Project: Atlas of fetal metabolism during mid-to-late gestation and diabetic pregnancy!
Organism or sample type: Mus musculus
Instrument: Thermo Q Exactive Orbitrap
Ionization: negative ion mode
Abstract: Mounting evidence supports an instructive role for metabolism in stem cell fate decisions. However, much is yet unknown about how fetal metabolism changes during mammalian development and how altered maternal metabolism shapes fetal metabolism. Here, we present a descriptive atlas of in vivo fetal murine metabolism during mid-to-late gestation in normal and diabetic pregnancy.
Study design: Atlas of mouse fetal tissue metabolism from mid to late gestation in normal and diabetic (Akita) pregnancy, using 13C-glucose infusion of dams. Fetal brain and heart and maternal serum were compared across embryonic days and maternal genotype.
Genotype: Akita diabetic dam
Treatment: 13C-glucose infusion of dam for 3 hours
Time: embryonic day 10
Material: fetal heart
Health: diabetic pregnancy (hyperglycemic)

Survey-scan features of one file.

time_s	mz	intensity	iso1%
619	202.940	3.5e4	-
619	150.987	3.2e4	-
619	180.980	2.9e4	-
619	224.910	2.8e4	-
619	132.993	2.7e4	-
619	99.007	2.7e4	-
619	281.050	2.0e4	-
619	150.969	1.8e4	-
619	200.952	1.3e4	-
619	233.019	1.3e4	-
622	208.936	3.2e5	-
622	88.995	2.7e5	-
622	88.976	1.8e5	-
622	298.953	1.6e5	-
622	89.008	1.4e5	-
622	314.895	1.2e5	-
622	88.963	1.0e5	-
622	88.992	6.3e4	-
622	298.916	5.0e4	-
622	610.110	4.5e4	-
622	328.895	4.2e4	-
622	214.968	3.6e4	-
622	138.986	2.9e4	-
622	139.968	2.8e4	-
622	170.992	2.7e4	-
622	292.913	2.3e4	-
622	304.552	2.2e4	-
622	112.998	1.1e4	-
622	253.085	1.1e4	-
625	88.990	9.0e4	-
625	166.974	8.7e4	17
625	264.942	8.6e4	-
625	198.003	5.9e4	-
625	79.955	5.4e4	-
625	88.980	5.0e4	-
625	169.984	4.9e4	-
625	238.933	4.5e4	-
625	186.955	4.2e4	-
625	298.026	4.0e4	-
625	261.072	3.4e4	-
625	184.952	2.3e4	-
625	221.181	1.3e4	-
625	144.110	1.2e4	-
629	194.958	1.8e5	-
629	96.969	1.7e5	-
629	194.919	1.7e5	-
629	194.898	1.6e5	-
629	96.949	1.5e5	-
629	96.955	1.3e5	-
629	316.871	1.1e5	-
629	88.997	1.0e5	-
629	96.962	9.5e4	-
629	96.984	8.8e4	-
629	412.851	7.9e4	-
629	201.039	6.5e4	-
629	194.914	6.3e4	-
629	194.906	6.1e4	-
629	96.952	6.0e4	-
629	267.951	5.3e4	-
629	96.964	5.2e4	-
629	198.926	5.0e4	-
629	352.831	4.3e4	-
629	194.949	3.7e4	-
629	136.938	2.8e4	-
629	450.798	2.0e4	-
629	276.987	1.8e4	-
629	408.009	1.8e4	-
629	176.925	1.8e4	-
632	195.926	4.2e5	-
632	336.857	3.4e5	-
632	96.948	2.3e5	-
632	176.915	1.8e5	-
632	406.013	1.7e5	-
632	218.904	1.5e5	-
632	97.958	1.4e5	-
632	292.894	1.2e5	-
632	232.882	1.1e5	-
632	434.823	1.1e5	-
632	96.962	1.1e5	-
632	412.840	9.7e4	-
632	503.980	9.5e4	-
632	330.840	8.8e4	-
632	330.850	7.6e4	-
632	456.805	7.5e4	-
632	168.080	6.2e4	-
632	254.893	5.7e4	-
632	203.055	5.6e4	-
632	428.816	4.7e4	-
632	96.945	4.4e4	-
632	338.853	4.2e4	-
632	554.783	3.5e4	-
632	218.912	3.5e4	-
632	96.953	3.2e4	-
632	525.961	3.0e4	-
632	182.979	2.9e4	-
632	217.908	2.9e4	-
632	232.873	2.7e4	-
632	623.932	2.7e4	-
632	316.880	2.6e4	-
632	414.837	2.5e4	-
632	334.869	2.3e4	-
632	197.921	2.0e4	-
632	436.820	2.0e4	-
632	315.875	2.0e4	-
632	233.065	1.9e4	-
632	178.911	1.9e4	-
632	316.860	1.6e4	-
632	526.793	1.6e4	-
632	199.096	1.5e4	-
632	332.845	1.5e4	-
632	297.242	1.4e4	-
632	141.090	1.4e4	-
632	100.039	1.4e4	-
632	157.060	1.3e4	-
632	155.070	1.2e4	-
636	194.955	1.9e5	-
636	194.854	1.0e5	-
636	96.933	9.8e4	-
636	254.903	7.6e4	-
636	86.023	7.0e4	-
636	434.834	5.1e4	-
636	194.889	4.9e4	-
636	194.911	4.5e4	-
636	197.008	4.1e4	-
636	134.914	2.4e4	-
636	254.990	2.2e4	-
636	213.077	2.1e4	-
636	171.909	1.9e4	-
636	196.940	1.7e4	-
636	374.851	1.7e4	-
636	180.065	1.3e4	-
636	395.086	1.2e4	-
639	118.940	2.7e5	-
639	308.047	1.6e5	-
639	314.885	1.1e5	-
639	166.997	1.1e5	-
639	98.965	9.4e4	-
639	158.008	8.9e4	-
639	96.983	5.4e4	-
639	184.966	4.2e4	-
639	238.890	4.0e4	-
639	152.916	4.0e4	-
639	427.994	3.7e4	-
639	231.050	2.4e4	-
639	190.964	2.2e4	-
639	158.992	2.0e4	-
639	182.998	1.5e4	-
639	338.862	1.4e4	-
642	216.917	2.8e5	-
642	336.867	9.0e4	-
642	224.019	5.9e4	-
642	277.971	4.2e4	-
642	254.865	2.7e4	-
642	330.859	2.3e4	-
642	352.841	2.1e4	-
642	330.028	2.0e4	-
642	183.987	1.5e4	-
642	120.936	1.5e4	-
642	310.042	1.5e4	-
642	192.909	1.2e4	-
642	322.981	1.2e4	-
645	131.033	1.7e5	-
645	314.895	1.4e5	-
645	174.936	1.4e5	-
645	238.900	6.3e4	-
645	158.933	6.2e4	-
645	180.004	5.8e4	-
645	354.060	5.8e4	-
645	272.913	4.9e4	-
645	234.003	3.3e4	-
645	288.986	3.2e4	-
645	482.959	3.0e4	-
645	412.870	3.0e4	-
645	260.882	2.8e4	-
645	224.905	1.8e4	-
645	406.023	1.6e4	-
645	442.015	1.3e4	-
645	118.997	1.2e4	-
649	136.014	2.6e5	-
649	155.008	1.9e5	8
649	130.021	1.8e5	-
649	111.007	1.5e5	-
649	176.018	1.1e5	-
649	85.028	1.1e5	-
649	131.024	7.5e4	-
649	336.876	6.8e4	-
649	181.013	5.4e4	-
649	177.021	4.0e4	-
649	112.011	3.2e4	-
649	260.019	3.1e4	-
649	267.054	2.7e4	-
649	458.086	2.5e4	-
649	434.851	2.4e4	-
649	358.857	2.2e4	-
649	132.028	2.2e4	-
649	86.031	2.1e4	-
649	182.020	1.6e4	-
649	274.010	1.2e4	-
649	241.009	1.2e4	-
649	187.060	1.1e4	-
